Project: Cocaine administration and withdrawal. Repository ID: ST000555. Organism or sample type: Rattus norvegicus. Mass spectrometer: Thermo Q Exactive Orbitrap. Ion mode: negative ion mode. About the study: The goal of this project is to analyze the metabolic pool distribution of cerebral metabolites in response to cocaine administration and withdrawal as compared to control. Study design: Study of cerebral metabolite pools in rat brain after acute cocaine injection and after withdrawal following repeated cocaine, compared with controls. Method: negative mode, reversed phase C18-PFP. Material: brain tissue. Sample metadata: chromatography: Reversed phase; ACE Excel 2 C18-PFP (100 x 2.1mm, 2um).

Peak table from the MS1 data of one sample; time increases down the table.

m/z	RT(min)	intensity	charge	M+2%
702.0	5.58	1.2e4	-	-
401.4	5.58	1.2e4	-	-
758.9	5.58	1.2e4	-	-
239.3	5.58	1.0e4	-	-
951.5	5.58	1.0e4	-	-
457.2	5.58	1.0e4	-	-
327.4	5.58	1.0e4	-	-
703.7	5.58	9.2e3	-	-
487.4	5.58	7.7e3	-	-
897.4	5.58	3.6e4	-	-
964.5	5.58	3.3e4	-	-
934.4	5.58	2.7e4	-	-
665.8	5.58	2.3e4	-	-
919.8	5.58	2.3e4	-	-
481.3	5.58	2.1e4	-	-
792.6	5.58	2.0e4	-	-
916.0	5.58	1.9e4	-	-
966.7	5.58	1.9e4	-	-
724.6	5.58	1.7e4	-	-
404.4	5.58	1.5e4	-	-
430.0	5.58	1.3e4	-	-
427.4	5.58	1.3e4	-	-
187.1	5.58	1.3e4	-	-
817.6	5.58	1.3e4	-	-
722.6	5.58	1.2e4	-	-
881.9	5.58	1.2e4	-	-
715.5	5.58	1.2e4	-	-
151.2	5.58	1.1e4	-	-
936.6	5.58	9.8e3	-	-
428.5	5.58	8.9e3	-	-
695.6	5.58	6.8e3	-	-
711.4	5.58	6.8e3	-	-
650.6	5.59	4.0e4	-	-
673.6	5.59	2.3e4	-	-
519.6	5.59	2.2e4	-	-
851.5	5.59	2.2e4	-	-
791.6	5.59	1.9e4	-	-
417.1	5.59	1.8e4	-	-
663.7	5.59	1.7e4	-	-
653.6	5.59	1.6e4	-	-
